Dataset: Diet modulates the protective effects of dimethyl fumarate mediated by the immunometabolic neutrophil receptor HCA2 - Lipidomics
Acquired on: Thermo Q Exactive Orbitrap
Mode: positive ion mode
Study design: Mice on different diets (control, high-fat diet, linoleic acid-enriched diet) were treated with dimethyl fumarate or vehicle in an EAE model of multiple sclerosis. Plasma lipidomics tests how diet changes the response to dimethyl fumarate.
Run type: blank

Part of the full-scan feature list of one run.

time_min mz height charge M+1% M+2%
10.77 782.568 8.2e4 - - -
10.80 511.375 1.4e5 1 34 -
10.80 706.618 1.3e5 1 47 -
10.80 518.456 6.8e4 1 44 -
10.80 341.108 5.7e4 - - -
10.80 774.837 4.2e4 - - -
10.80 678.475 3.5e4 - - -
10.80 268.978 3.2e4 - - -
10.80 549.112 2.8e4 - - -
10.80 327.056 2.5e4 - - -
10.80 511.355 2.4e4 - - -
10.80 537.166 2.2e4 - - -
10.82 385.043 3.1e5 1 29 16
10.82 359.028 2.3e5 1 23 20
10.82 761.588 2.1e5 1 26 -
10.82 401.075 2.0e5 1 29 27
10.82 324.986 1.7e5 1 24 16
10.82 489.146 1.5e5 1 40 25
10.82 355.069 1.4e5 1 21 18
10.82 563.073 1.3e5 1 43 29
10.82 382.044 1.2e5 1 29 25
10.82 461.042 1.0e5 1 35 34
10.82 669.176 1.0e5 1 49 21
10.82 489.055 9.9e4 3 65 -
10.82 418.994 9.6e4 1 33 20
10.82 341.017 8.5e4 1 22 -
10.82 415.127 7.9e4 1 28 -
10.82 667.176 7.6e4 1 61 -
10.82 400.984 7.2e4 1 32 -
10.82 711.202 7.0e4 1 49 47
10.82 587.464 6.1e4 - - -
10.82 475.003 5.8e4 - - -
10.82 342.996 5.0e4 - - -
10.82 442.010 4.8e4 - - -
10.82 344.976 4.6e4 - - -
10.82 285.009 4.6e4 - - -
10.82 490.399 4.5e4 - - -
10.82 490.055 4.0e4 - - -
10.82 281.141 3.9e4 - - -
10.82 495.381 3.8e4 - - -
10.82 661.503 3.8e4 1 60 -
10.82 419.085 3.6e4 - - -
10.82 367.992 3.5e4 - - -
10.82 299.061 3.4e4 - - -
10.82 686.280 3.2e4 - - -
10.82 329.035 3.1e4 - - -
10.82 366.013 3.0e4 - - -
10.82 744.852 2.9e4 - - -
10.82 468.391 2.7e4 - - -
10.82 896.794 2.6e4 - - -
10.82 813.683 2.3e4 - - -
10.82 964.783 2.3e4 - - -
10.84 712.234 3.9e4 1 55 -
10.84 387.022 3.9e4 - - -
10.84 308.025 3.6e4 - - -
10.84 535.060 3.1e4 - - -
10.84 491.053 3.0e4 - - -
10.84 941.705 2.7e4 - - -
10.84 457.962 2.3e4 - - -
10.87 914.730 2.9e4 - - -
10.87 808.686 2.3e4 - - -
10.96 744.172 4.4e4 - - -
10.96 745.172 3.4e4 - - -
10.96 746.171 2.8e4 1 44 -
11.01 746.537 7.2e4 1 42 11
11.01 549.451 4.3e4 1 40 -
11.01 604.554 2.8e4 - - -
11.01 741.581 2.6e4 1 43 -
11.04 571.436 1.4e5 1 40 7
11.04 811.607 1.0e5 - - -
11.04 566.480 6.1e4 1 40 -
11.04 832.586 2.8e4 1 51 -
11.12 585.452 1.4e5 1 37 9
11.12 601.425 2.6e4 1 33 -
11.14 533.458 3.3e4 1 39 -
11.24 818.191 5.8e4 1 73 63
11.24 783.573 3.5e4 - - -
11.29 666.642 1.3e5 1 48 12
11.31 282.280 1.0e5 1 18 -
11.31 582.595 6.6e4 1 34 -
11.31 281.295 6.3e4 1 24 -
11.31 575.493 4.0e4 1 44 -
11.31 939.827 3.3e4 1 61 39
11.34 961.808 1.3e5 1 69 24
11.34 1012.308 1.3e5 1 96 82
11.34 765.569 3.0e4 1 64 -
11.34 603.536 3.0e4 1 49 -
11.34 596.586 2.5e4 - - -
11.36 465.395 8.0e4 1 32 -
11.36 808.586 6.4e4 1 41 -
11.36 549.453 5.9e4 1 39 -
11.36 566.480 4.9e4 1 42 -
11.36 1048.831 3.3e4 1 69 -
11.36 587.409 3.2e4 1 35 -
11.36 764.664 3.0e4 - - -
11.36 594.511 3.0e4 1 56 -
11.36 876.574 2.4e4 1 46 -
11.39 662.595 1.3e5 1 46 10
11.42 720.638 2.6e4 1 51 -
11.44 1368.929 4.3e4 1 84 41
11.44 696.653 3.6e4 1 50 -
11.44 1373.884 3.3e4 1 89 39
11.47 1389.859 2.5e4 1 117 70
11.49 585.451 3.2e4 - - -
11.49 575.467 2.9e4 1 32 -
11.52 569.457 2.1e5 1 43 10
11.54 567.441 2.7e5 1 38 -
11.54 517.464 1.7e5 1 37 7
11.54 562.486 5.7e4 1 35 -
11.54 585.430 3.1e4 1 42 -
11.54 529.464 2.4e4 1 42 -
11.54 866.734 2.3e4 1 62 -
11.56 545.458 2.9e4 1 46 -
11.66 521.400 2.6e4 1 34 -
11.66 801.603 2.4e4 1 63 -
11.66 796.651 2.4e4 1 55 -
11.71 1004.804 3.2e4 1 66 20
11.76 840.229 7.9e4 1 71 62
11.76 546.491 4.8e4 1 42 -
11.76 567.420 3.4e4 1 34 -
11.76 551.446 3.1e4 1 40 -
11.81 507.441 2.8e4 1 34 -
11.83 744.210 3.1e5 1 73 58
11.83 781.648 1.7e5 1 46 13
11.86 541.405 3.6e4 1 40 -
11.86 525.430 2.8e4 - - -
11.86 520.475 2.8e4 - - -
11.90 720.638 3.8e4 1 44 -
11.98 822.707 3.0e4 1 60 -
12.10 960.776 4.4e4 1 66 18
12.12 618.570 9.4e4 1 44 9
12.15 563.467 1.6e5 1 36 8
12.18 922.295 4.8e4 1 80 72
12.22 546.490 1.2e5 1 43 -
12.22 551.446 8.3e4 1 39 -
12.22 567.420 8.1e4 1 44 8
12.22 1026.199 5.5e4 1 93 94
12.29 788.272 4.4e4 1 76 64
12.34 596.526 7.1e4 1 39 -
12.37 639.498 1.3e5 1 42 9
12.37 679.433 1.2e5 1 45 13
12.37 634.543 6.7e4 1 38 -
12.37 511.245 6.4e4 1 35 -
12.37 717.389 6.2e4 - - -
12.37 589.482 3.3e4 1 50 -
12.37 623.370 2.4e4 1 43 -
12.37 655.472 2.3e4 1 37 -
12.41 717.486 1.7e5 1 46 17
12.41 738.580 7.0e4 1 50 -
12.41 724.589 5.8e4 1 51 -
12.54 675.515 1.6e5 - - -
12.56 359.027 3.2e5 1 27 -
12.56 745.192 3.0e5 1 42 -
12.56 341.016 1.2e5 - - -
12.56 637.092 1.0e5 - - -
12.56 268.977 9.2e4 - - -
12.56 406.329 8.9e4 - - -
12.59 563.163 3.2e5 1 39 -
12.59 281.050 3.2e5 - - -
12.59 401.074 3.0e5 - - -
12.59 787.251 2.6e5 1 81 -
12.59 324.985 2.5e5 - - -
12.59 326.964 2.0e5 - - -
12.59 413.265 1.6e5 - - -
12.59 325.076 1.5e5 - - -
12.59 489.145 1.5e5 - - -
12.59 382.043 1.5e5 - - -
12.59 606.477 1.4e5 - - -
12.59 290.014 1.4e5 - - -
12.59 405.032 1.4e5 - - -
12.59 283.029 1.3e5 - - -
12.59 447.079 1.1e5 - - -
12.59 384.333 8.6e4 - - -
12.59 488.871 8.2e4 - - -
12.59 651.865 7.6e4 - - -
12.61 800.246 3.2e5 1 79 59
12.61 786.250 2.4e5 - - -
12.61 388.022 2.3e5 - - -
12.61 605.474 2.1e5 - - -
12.61 761.145 1.8e5 - - -
12.61 266.998 1.8e5 - - -
12.61 322.076 1.5e5 - - -
12.61 475.092 1.5e5 - - -
12.61 634.874 1.4e5 - - -
12.61 415.126 1.0e5 - - -
12.61 281.141 9.8e4 - - -
12.61 563.071 8.6e4 - - -
12.64 818.184 1.3e5 1 65 -
12.66 589.479 1.4e5 - - -
12.68 600.518 1.2e5 - - -
12.68 525.427 5.8e4 - - -
12.68 551.442 5.1e4 - - -
12.68 676.519 4.7e4 - - -
12.70 279.231 2.6e4 - - -
12.70 608.397 2.5e4 - - -
12.70 371.241 2.4e4 - - -
12.75 583.470 2.8e4 - - -
12.77 651.482 3.4e4 1 27 -
12.77 414.271 2.2e4 - - -
12.82 646.527 3.9e4 1 36 -
12.85 1220.352 3.2e5 1 112 -
12.85 615.498 5.3e4 1 44 -
12.87 577.483 6.7e4 1 39 -
12.87 902.822 2.7e4 1 61 -
12.90 631.578 7.7e4 1 58 15
12.90 609.596 3.5e4 1 42 -
12.92 1086.331 8.7e4 1 108 97
12.92 641.515 4.1e4 1 41 -
13.00 600.523 4.4e4 - - -
13.00 892.213 2.3e4 1 89 86
13.02 605.479 8.0e4 1 39 9
13.02 872.725 4.6e4 1 53 16
13.07 574.544 7.7e4 1 38 -
13.10 734.655 5.5e4 1 50 -
13.10 631.495 2.3e4 1 37 -
13.17 555.421 4.7e4 1 33 -
13.20 539.447 4.4e4 1 53 -
13.20 534.492 3.6e4 1 44 -
13.25 818.192 2.4e4 - - -
13.34 638.864 4.4e4 - - -
13.34 902.816 3.9e4 - - -
13.34 733.871 3.7e4 - - -
13.34 341.108 2.5e4 - - -
13.36 681.226 6.8e4 - - -
13.36 692.834 5.4e4 - - -
13.36 465.447 2.8e4 - - -
13.38 577.479 1.4e5 1 45 -
13.38 896.503 1.4e5 1 39 -
13.38 1018.460 1.2e5 1 49 -
13.38 1272.983 1.2e5 1 81 41
13.38 1165.028 9.3e4 1 64 -
13.38 689.531 9.2e4 1 30 -
13.38 899.477 7.4e4 1 65 -
13.38 647.526 7.3e4 - - -
13.38 823.508 7.1e4 - - -
13.38 677.519 7.0e4 - - -
13.38 1000.814 6.8e4 1 74 -
13.38 1035.452 6.4e4 - - -
13.38 684.575 6.3e4 - - -
13.38 782.568 6.0e4 - - -
13.38 831.490 5.8e4 - - -
13.38 784.583 5.8e4 - - -
13.38 832.494 5.5e4 - - -
13.38 632.520 5.4e4 - - -
13.38 874.458 5.1e4 - - -
13.38 804.471 4.7e4 - - -
13.38 740.496 4.7e4 - - -
13.38 706.853 4.5e4 - - -
13.38 753.475 4.4e4 - - -
13.38 520.915 4.1e4 - - -
13.38 756.621 3.9e4 - - -
13.38 811.603 2.9e4 - - -
13.38 813.683 2.7e4 - - -
13.38 474.939 2.6e4 - - -
13.38 571.893 2.5e4 - - -
13.40 882.487 2.7e5 1 58 -
13.40 695.514 2.6e5 1 36 -
13.40 1214.061 2.6e5 1 65 32
13.40 668.497 2.3e5 1 43 33
13.40 814.499 2.1e5 1 50 -
13.40 1193.132 2.1e5 1 82 -
13.40 1196.076 1.7e5 - - -
13.40 950.473 1.7e5 1 42 -
13.40 625.505 1.3e5 - - -
13.40 1266.073 1.3e5 1 82 -
13.40 872.457 1.3e5 - - -
13.40 345.326 1.1e5 - - -
13.40 646.524 1.1e5 - - -
13.40 788.618 1.1e5 1 64 -
13.40 964.489 9.6e4 1 45 -
13.40 647.605 9.4e4 - - -
13.40 646.608 9.1e4 - - -
13.40 708.509 7.9e4 1 42 -
13.40 1334.060 7.9e4 - - -
13.40 647.629 7.9e4 - - -
13.40 967.463 7.1e4 - - -
13.40 763.503 6.7e4 - - -
13.40 736.484 6.4e4 - - -
13.40 632.607 6.4e4 - - -
13.40 821.460 6.1e4 - - -
13.40 940.445 5.8e4 - - -
13.40 299.518 5.3e4 - - -
13.40 632.582 5.0e4 - - -
13.40 1032.478 4.9e4 - - -
13.40 1008.432 4.6e4 - - -
13.40 512.415 4.3e4 - - -
13.40 923.815 4.2e4 - - -
13.40 808.483 4.2e4 - - -
13.40 493.479 3.8e4 - - -
13.40 299.769 3.6e4 - - -
13.40 675.513 3.1e4 - - -
13.40 808.583 3.0e4 - - -
13.40 355.068 2.7e4 - - -
13.43 608.525 1.8e5 - - -
13.43 692.541 1.1e5 - - -
13.43 760.528 8.9e4 - - -
13.43 1086.448 7.2e4 - - -
13.43 651.480 5.5e4 - - -
13.43 866.873 4.6e4 - - -
13.43 819.453 4.5e4 - - -
13.43 672.506 4.3e4 - - -
13.43 537.485 4.1e4 - - -
13.43 828.515 3.7e4 - - -
13.43 1100.465 3.6e4 - - -
13.43 339.346 3.1e4 - - -
13.43 754.511 3.1e4 - - -
13.43 837.464 2.9e4 - - -
13.47 907.771 4.9e4 - - -
13.49 914.242 8.1e4 1 60 -
13.49 767.601 3.3e4 - - -
13.49 391.285 3.1e4 - - -
13.51 843.586 3.4e4 - - -
13.51 1056.823 2.5e4 - - -
13.51 486.919 2.2e4 - - -
13.51 611.106 2.2e4 - - -
13.54 801.860 2.7e4 - - -
13.54 791.831 2.2e4 - - -
13.56 1141.012 1.2e5 1 75 34
13.56 696.557 1.1e5 1 41 11
13.58 818.227 2.7e5 1 76 63
13.58 701.513 4.7e4 1 48 -
13.58 828.694 3.9e4 1 56 -
13.58 597.896 3.0e4 - - -
13.58 603.497 2.9e4 1 46 -
13.58 665.884 2.7e4 - - -
13.63 475.416 1.5e5 1 30 -
13.63 576.537 1.1e5 1 36 -
13.63 1083.934 5.9e4 1 78 34
13.63 1099.908 2.7e4 1 72 -
13.63 531.478 2.4e4 - - -
13.65 611.467 2.2e4 - - -
13.70 602.516 2.9e4 - - -
13.70 704.554 2.4e4 - - -
13.73 281.296 3.1e4 - - -
13.73 772.241 2.7e4 1 67 55
13.73 569.455 2.4e4 - - -
13.75 310.311 1.1e5 1 23 -
13.75 309.327 5.2e4 1 22 -
13.75 603.524 4.9e4 1 36 -
13.75 282.280 4.6e4 1 22 -
13.77 610.626 5.4e4 1 40 -
13.77 703.550 5.4e4 - - -
13.77 624.618 2.2e4 1 32 -
13.80 690.627 7.9e4 1 51 11
13.80 966.231 4.2e4 1 91 76
13.85 997.317 3.8e4 1 96 55
13.85 996.316 3.4e4 - - -
13.95 706.544 2.2e4 1 56 -
13.98 578.482 2.2e4 1 35 -
14.03 1020.344 3.6e4 1 91 72
14.03 714.593 3.0e4 1 41 -
14.05 646.530 3.2e4 1 41 -
14.05 651.485 2.7e4 1 34 -
14.10 533.459 1.6e5 1 38 -
14.10 555.442 7.6e4 1 54 10
14.10 862.294 3.3e4 1 87 70
14.10 892.214 2.6e4 1 82 73
14.10 591.499 2.3e4 1 41 -
14.20 784.670 2.5e4 1 52 -
14.24 846.500 3.3e4 - - -
14.27 810.678 1.3e5 1 23 -
14.29 717.565 2.6e5 1 61 -
14.29 316.189 1.5e5 - - -
14.31 570.874 6.6e4 - - -
14.33 355.069 3.0e5 - - -
14.33 809.676 2.7e5 - - -
14.33 415.126 1.1e5 - - -
14.33 526.931 9.3e4 - - -
14.33 461.041 8.9e4 - - -
14.33 299.061 5.8e4 - - -
14.36 832.133 1.9e5 - - -
14.36 716.878 1.5e5 - - -
14.36 356.068 1.5e5 - - -
14.36 770.849 1.4e5 - - -
14.36 257.302 1.3e5 - - -
14.36 504.107 1.2e5 - - -
14.36 838.836 1.1e5 - - -
14.36 429.087 7.0e4 - - -
14.38 503.106 1.5e5 - - -
14.38 686.438 1.1e5 - - -
14.45 578.539 2.1e5 - - -
14.48 590.549 2.3e5 - - -
14.48 1614.390 2.1e5 - - -
14.48 436.377 1.9e5 - - -
14.50 498.900 2.5e5 - - -
14.50 607.389 2.5e5 - - -
14.53 359.329 2.7e5 - - -
14.56 430.912 2.3e5 - - -
14.56 590.524 1.8e5 - - -
14.58 566.888 2.9e5 - - -
14.62 564.497 2.1e5 1 37 -
14.65 617.511 1.5e5 - - -
14.65 755.621 1.0e5 - - -
14.65 562.517 7.7e4 - - -
14.65 738.649 3.4e4 - - -
14.67 302.938 4.2e4 - - -
14.70 643.528 1.4e5 1 45 -
14.70 585.428 3.9e4 - - -
14.70 978.804 3.2e4 - - -
14.70 708.513 2.2e4 1 61 -
